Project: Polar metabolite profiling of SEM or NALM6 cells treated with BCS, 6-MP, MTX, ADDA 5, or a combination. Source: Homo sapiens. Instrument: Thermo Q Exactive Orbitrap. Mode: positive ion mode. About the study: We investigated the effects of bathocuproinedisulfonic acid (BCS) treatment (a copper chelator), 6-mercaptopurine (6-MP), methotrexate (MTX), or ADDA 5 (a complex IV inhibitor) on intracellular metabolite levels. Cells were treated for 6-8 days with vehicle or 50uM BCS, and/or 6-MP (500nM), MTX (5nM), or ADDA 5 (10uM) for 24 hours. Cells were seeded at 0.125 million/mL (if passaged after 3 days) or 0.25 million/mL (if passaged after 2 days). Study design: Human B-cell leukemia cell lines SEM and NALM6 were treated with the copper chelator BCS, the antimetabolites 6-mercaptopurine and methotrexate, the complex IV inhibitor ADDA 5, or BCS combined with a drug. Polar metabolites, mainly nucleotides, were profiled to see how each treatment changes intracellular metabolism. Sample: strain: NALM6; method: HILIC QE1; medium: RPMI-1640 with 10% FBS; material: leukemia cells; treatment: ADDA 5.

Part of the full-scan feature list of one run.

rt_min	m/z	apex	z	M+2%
13.71	120.065	6.7e4	-	-
13.71	734.980	6.7e4	1	-
13.71	503.229	4.1e4	-	-
13.85	119.085	1.5e5	1	-
13.85	203.102	7.2e4	-	-
13.85	366.066	4.4e4	-	-
13.85	387.165	4.0e4	-	-
13.85	165.067	4.0e4	-	-
13.85	160.133	3.0e4	-	-
13.85	270.115	2.8e4	-	-
13.85	473.263	2.6e4	-	-
13.87	558.986	4.7e4	-	-
13.98	136.061	6.3e5	-	-
13.98	124.082	3.5e5	-	-
13.98	85.039	2.3e5	-	-
13.98	124.050	1.1e5	-	-
13.98	184.129	9.4e4	-	-
13.98	126.093	6.8e4	-	-
13.98	124.095	6.2e4	-	-
13.98	124.125	5.6e4	-	-
13.98	125.093	5.1e4	-	-
13.98	219.082	4.7e4	-	-
13.98	177.123	4.5e4	-	-
13.98	200.164	2.8e4	-	-
13.98	122.060	2.7e4	-	-
13.98	399.346	2.6e4	-	-
13.98	308.167	2.6e4	-	-
14.04	175.112	5.7e4	-	-
14.04	185.119	3.7e4	-	-
14.12	113.107	4.9e5	-	-
14.12	176.116	1.8e5	-	-
14.12	158.092	1.4e5	-	-
14.12	138.105	6.0e4	-	-
14.12	167.103	5.4e4	-	-
14.12	124.077	5.4e4	-	-
14.12	70.065	5.0e4	-	-
14.12	185.135	3.4e4	-	-
14.12	187.131	3.1e4	-	-
14.12	254.120	2.9e4	-	-
14.12	157.108	2.8e4	-	-
14.12	87.091	2.8e4	-	-
14.12	709.788	2.7e4	-	-
14.15	125.084	4.2e5	1	-
14.15	176.139	2.5e5	-	-
14.15	184.123	2.1e5	-	-
14.15	197.100	1.4e5	-	-
14.15	128.953	1.0e5	-	-
14.15	124.123	9.9e4	-	-
14.15	81.045	9.6e4	-	-
14.15	175.126	7.6e4	-	-
14.15	207.109	6.3e4	-	-
14.15	122.084	3.2e4	-	-
14.18	130.097	6.4e4	-	-
14.18	175.127	5.5e4	-	-
14.18	428.036	5.0e4	-	-
14.18	185.118	4.4e4	-	-
14.18	182.009	2.6e4	-	-
14.31	119.085	1.4e5	-	-
14.37	120.055	2.9e4	-	-
14.37	85.076	2.6e4	-	-
14.40	99.079	7.6e5	-	-
14.40	125.084	4.4e5	-	-
14.40	124.082	2.7e5	-	-
14.40	124.083	2.7e5	-	-
14.40	114.066	2.1e5	-	-
14.40	72.068	9.6e4	-	-
14.40	124.123	9.3e4	-	-
14.40	138.066	8.5e4	-	-
14.40	124.051	7.2e4	-	-
14.40	112.050	6.1e4	-	-
14.40	149.082	4.8e4	-	-
14.40	202.108	4.0e4	-	-
14.42	100.063	3.2e5	-	-
14.42	124.097	3.0e4	-	-
14.45	124.094	6.4e4	-	-
14.48	98.096	5.7e4	-	-
14.48	96.044	3.5e4	-	-
14.48	190.107	3.4e4	-	-
14.48	153.090	3.3e4	-	-
14.48	97.039	3.0e4	-	-
14.48	192.076	2.9e4	-	-
14.48	130.159	2.9e4	-	-
14.48	199.169	2.8e4	-	-
14.48	387.165	2.8e4	-	-
14.48	72.044	2.7e4	-	-
14.48	100.039	2.6e4	-	-
14.48	179.027	2.6e4	-	-
14.56	76.039	4.8e4	-	-
14.56	173.092	4.2e4	-	-
14.56	124.096	3.6e4	-	-
14.56	211.199	3.0e4	-	-
14.56	100.082	2.9e4	-	-
14.56	273.166	2.8e4	-	-
14.59	125.084	3.2e5	-	-
14.61	83.060	3.9e5	-	-
14.67	119.085	1.9e5	-	-
14.67	118.079	1.7e5	-	-
14.67	721.505	1.1e5	-	-
14.67	410.373	8.2e4	-	-
14.67	709.933	4.7e4	-	-
14.67	355.154	4.4e4	-	-
14.67	186.944	3.2e4	-	-
14.67	145.133	3.2e4	-	-
14.67	194.044	3.1e4	-	-
14.67	363.009	3.0e4	-	-
14.67	121.028	2.8e4	-	-
14.70	102.127	2.1e5	-	-
14.70	115.123	1.3e5	-	-
14.70	72.081	1.3e5	-	-
14.70	104.070	1.1e5	-	-
14.70	88.112	1.0e5	-	-
14.70	112.112	5.0e4	-	-
14.70	87.091	4.5e4	-	-
14.70	118.090	4.4e4	-	-
14.70	164.930	4.3e4	-	-
14.70	180.109	4.0e4	-	-
14.70	175.180	3.8e4	-	-
14.70	193.122	3.3e4	-	-
14.70	169.060	3.2e4	-	-
14.70	178.071	3.1e4	-	-
14.70	351.937	3.0e4	-	-
14.70	244.154	3.0e4	-	-
14.70	155.118	3.0e4	-	-
14.70	128.107	2.8e4	-	-
14.70	115.086	2.8e4	-	-
14.70	244.088	2.8e4	-	-
14.70	471.269	2.7e4	-	-
14.70	169.133	2.6e4	-	-
14.70	149.059	2.6e4	-	-
14.70	190.034	2.6e4	-	-
14.70	211.071	2.5e4	-	-
14.72	322.031	2.5e4	-	-
14.81	99.055	3.5e4	-	-
14.81	149.082	2.5e4	-	-
14.86	165.067	4.4e4	-	-
14.86	117.138	3.8e4	-	-
14.89	125.084	2.8e5	-	-
14.92	119.085	1.7e5	-	-
14.92	166.086	3.4e4	-	-
14.92	143.045	3.0e4	-	-
14.94	436.009	6.0e4	-	-
14.94	206.055	3.7e4	-	-
14.94	159.076	3.2e4	-	-
15.00	374.362	4.2e4	-	-
15.02	438.220	1.8e5	1	-
15.02	461.358	1.4e5	-	-
15.02	414.026	1.3e5	-	-
15.02	519.259	1.1e5	-	-
15.02	721.505	1.1e5	-	-
15.02	327.139	7.7e4	-	-
15.02	734.981	6.8e4	-	-
15.02	436.222	6.2e4	-	-
15.02	525.280	4.5e4	-	-
15.02	548.228	3.9e4	-	-
15.02	164.084	3.2e4	-	-
15.02	457.303	2.9e4	-	-
15.02	416.001	2.7e4	-	-
15.05	409.072	4.4e5	1	-
15.05	119.085	2.6e5	-	-
15.05	444.379	2.1e5	1	-
15.05	118.079	2.0e5	-	-
15.05	428.384	1.1e5	-	-
15.05	412.389	7.8e4	-	-
15.05	503.230	7.7e4	-	-
15.05	358.367	7.2e4	-	-
15.05	343.147	5.8e4	-	-
15.05	456.231	5.7e4	-	-
15.05	110.071	5.5e4	-	-
15.05	127.061	5.1e4	-	-
15.05	145.170	4.8e4	-	-
15.05	181.090	4.7e4	-	-
15.05	211.199	4.5e4	-	-
15.05	112.112	4.4e4	-	-
15.05	129.138	4.2e4	-	-
15.05	192.138	4.1e4	-	-
15.05	508.002	3.9e4	-	-
15.05	178.071	3.9e4	-	-
15.05	146.044	3.9e4	-	-
15.05	208.045	3.8e4	-	-
15.05	160.133	3.8e4	-	-
15.05	186.095	3.8e4	-	-
15.05	214.143	3.7e4	-	-
15.05	225.071	3.7e4	-	-
15.05	352.168	3.7e4	-	-
15.05	378.968	3.6e4	-	-
15.05	244.154	3.6e4	-	-
15.05	485.219	3.6e4	-	-
15.05	397.202	3.5e4	-	-
15.05	174.112	3.5e4	-	-
15.05	295.211	3.5e4	-	-
15.05	180.102	3.4e4	-	-
15.05	163.079	3.3e4	-	-
15.05	175.148	3.3e4	-	-
15.05	471.269	3.3e4	-	-
15.05	113.034	3.3e4	-	-
15.05	182.190	3.2e4	-	-
15.05	244.088	3.2e4	-	-
15.05	272.185	3.2e4	-	-
15.05	140.045	3.2e4	-	-
15.05	168.029	3.2e4	-	-
15.05	173.117	3.2e4	-	-
15.05	371.171	3.1e4	-	-
15.05	273.167	3.0e4	-	-
15.05	121.076	3.0e4	-	-
15.05	543.269	2.9e4	-	-
15.05	448.362	2.9e4	-	-
15.05	185.026	2.7e4	-	-
15.05	100.039	2.7e4	-	-
15.05	354.336	2.7e4	-	-
15.05	129.102	2.7e4	-	-
15.08	710.077	4.4e4	-	-
15.08	710.219	4.0e4	-	-
15.08	709.933	3.9e4	-	-
15.08	186.076	3.6e4	-	-
15.08	537.190	3.6e4	-	-
15.08	208.169	3.3e4	-	-
15.08	255.100	3.0e4	-	-
15.08	254.174	2.8e4	-	-
15.08	315.970	2.8e4	-	-
15.11	206.113	4.6e4	-	-
15.13	163.075	3.6e4	-	-
15.13	193.133	3.5e4	-	-
15.13	215.102	3.5e4	-	-
15.13	130.159	3.4e4	-	-
15.13	330.336	3.3e4	-	-
15.13	376.005	3.0e4	-	-
15.13	148.096	3.0e4	-	-
15.13	227.102	3.0e4	-	-
15.13	328.175	2.6e4	-	-
15.16	424.965	5.0e4	-	-
15.16	143.081	4.8e4	-	-
15.16	497.951	4.0e4	-	-
15.16	280.162	3.9e4	-	-
15.16	118.090	3.7e4	-	-
15.16	237.169	3.5e4	-	-
15.16	227.175	3.4e4	-	-
15.16	199.014	3.4e4	-	-
15.16	183.101	3.4e4	-	-
15.16	115.094	3.3e4	-	-
15.16	236.123	3.3e4	-	-
15.16	209.153	2.9e4	-	-
15.16	214.071	2.6e4	-	-
15.19	430.000	3.3e5	1	9
15.19	125.084	1.8e5	-	-
15.19	450.930	8.2e4	-	-
15.19	457.941	5.2e4	-	-
15.19	475.969	4.8e4	-	-
15.19	478.919	4.4e4	-	-
15.22	153.102	2.8e4	-	-
15.27	101.071	5.7e5	-	-
15.27	456.937	3.2e5	-	-
15.27	434.956	1.4e5	-	-
15.27	165.067	6.5e4	-	-
15.27	472.911	5.7e4	-	-
15.27	868.902	4.3e4	-	-
15.27	115.086	3.4e4	-	-
15.27	157.028	2.5e4	-	-
15.30	284.196	3.2e4	-	-
15.30	118.050	3.0e4	-	-
15.32	364.023	2.7e4	-	-
15.35	183.040	3.7e4	-	-
15.35	198.055	2.9e4	-	-
15.41	376.005	2.6e4	-	-
15.43	367.093	6.3e4	-	-
15.43	507.259	4.9e4	-	-
15.43	189.196	4.7e4	-	-
15.43	123.091	3.9e4	-	-
15.43	145.060	3.7e4	-	-
15.43	179.045	3.6e4	-	-
15.43	485.219	3.6e4	-	-
15.43	403.118	3.6e4	-	-
15.43	308.167	3.5e4	-	-
15.43	208.169	3.3e4	-	-
15.43	462.361	3.3e4	-	-
15.43	329.112	3.0e4	-	-
15.43	371.170	2.8e4	-	-
15.43	152.081	2.7e4	-	-
15.43	180.101	2.7e4	-	-
15.46	119.085	2.7e5	-	-
15.46	190.034	4.6e4	-	-
15.46	322.031	4.1e4	-	-
15.46	169.097	2.7e4	-	-
15.46	216.011	2.7e4	-	-
15.46	396.162	2.7e4	-	-
15.46	168.138	2.6e4	-	-
15.49	124.092	1.1e5	-	-
15.49	124.082	1.1e5	-	-
15.49	124.093	6.7e4	-	-
15.52	165.067	4.5e4	-	-
15.57	97.076	3.5e4	-	-
15.60	202.071	3.2e4	-	-
15.63	830.969	4.5e4	-	-
15.63	118.050	4.2e4	-	-
15.63	182.009	3.7e4	-	-
15.63	234.917	3.5e4	-	-
15.63	284.196	3.3e4	-	-
15.63	132.065	3.1e4	-	-
15.63	163.079	3.0e4	-	-
15.65	749.992	1.2e5	1	-
15.65	116.045	9.6e4	-	-
15.65	137.050	4.2e4	-	-
15.65	169.060	3.8e4	-	-
15.65	177.127	3.7e4	-	-
15.65	198.017	3.6e4	-	-
15.65	164.084	3.5e4	-	-
15.65	145.108	3.5e4	-	-
15.65	155.118	3.3e4	-	-
15.65	473.264	3.3e4	-	-
15.65	225.196	3.2e4	-	-
15.65	215.223	3.2e4	-	-
15.65	109.101	3.2e4	-	-
15.65	403.118	3.0e4	-	-
15.65	165.072	2.9e4	-	-
15.65	158.081	2.9e4	-	-
15.65	185.055	2.8e4	-	-
15.68	286.248	8.6e4	-	-
15.68	180.109	4.8e4	-	-
15.68	153.091	4.2e4	-	-
15.68	165.067	4.0e4	-	-
15.68	172.024	3.9e4	-	-
15.68	237.169	3.7e4	-	-
15.68	230.175	2.9e4	-	-
15.68	187.180	2.6e4	-	-
15.71	302.243	9.8e4	-	-
15.71	150.055	5.0e4	-	-
15.71	173.201	4.5e4	-	-
15.71	118.122	4.1e4	-	-
15.71	216.195	4.1e4	-	-
15.71	96.044	3.7e4	-	-
15.71	157.080	3.5e4	-	-
15.71	143.045	3.4e4	-	-
15.71	273.167	3.1e4	-	-
15.71	448.362	3.1e4	-	-
15.71	72.044	3.0e4	-	-
15.71	384.158	2.7e4	-	-
15.71	314.195	2.6e4	-	-
15.74	119.085	2.2e5	1	-
15.74	207.097	1.5e5	-	-
15.74	270.148	1.1e5	-	-
15.74	272.185	3.6e4	-	-
15.74	471.269	3.5e4	-	-
15.74	222.112	3.0e4	-	-
15.74	256.175	2.9e4	-	-
15.74	372.237	2.8e4	-	-
15.76	449.336	8.9e4	-	-
15.76	189.087	7.2e4	-	-
15.76	117.113	6.7e4	-	-
15.76	151.050	5.0e4	-	-
15.76	166.013	4.3e4	-	-
15.76	213.123	4.0e4	-	-
15.76	378.900	3.6e4	-	-
15.76	244.088	3.6e4	-	-
15.76	151.021	3.6e4	-	-
15.76	352.168	3.5e4	-	-
15.76	148.096	3.0e4	-	-
15.76	183.101	2.9e4	-	-
15.76	295.211	2.9e4	-	-
15.76	157.060	2.7e4	-	-
15.79	90.055	4.5e4	-	-
15.79	193.133	3.2e4	-	-
15.82	114.066	7.7e4	-	-
15.82	124.081	6.0e4	-	-
15.87	354.336	2.5e4	-	-
15.93	104.107	4.3e4	-	-
15.93	216.011	3.6e4	-	-
15.93	174.112	3.3e4	-	-
15.93	199.169	3.2e4	-	-
15.95	803.953	1.4e5	1	28
15.95	368.164	5.6e4	-	-
15.95	239.011	4.4e4	-	-
15.95	123.091	4.2e4	-	-
15.95	121.028	3.9e4	-	-
15.95	72.044	3.8e4	-	-
15.95	328.175	3.7e4	-	-
15.95	240.142	2.8e4	-	-
15.95	338.034	2.6e4	-	-
15.98	226.159	4.6e4	-	-
15.98	202.071	3.4e4	-	-
15.98	135.055	3.2e4	-	-
15.98	208.045	3.1e4	-	-
16.01	364.023	3.9e4	-	-
16.01	209.164	3.5e4	-	-
16.01	240.159	3.1e4	-	-
16.04	180.065	4.1e4	-	-
16.04	298.993	3.3e4	-	-
16.04	172.169	3.2e4	-	-
16.06	236.123	4.4e4	-	-
16.06	130.086	3.9e4	-	-
16.06	179.045	3.3e4	-	-
16.09	272.185	3.8e4	-	-
16.09	201.123	3.3e4	-	-
16.09	187.144	3.0e4	-	-
16.09	123.117	2.8e4	-	-
16.12	211.071	4.1e4	-	-
16.12	225.196	3.7e4	-	-
16.12	96.044	3.3e4	-	-
16.15	178.071	2.7e4	-	-
16.17	261.120	4.4e4	-	-
16.17	163.079	3.8e4	-	-
16.17	115.094	3.0e4	-	-
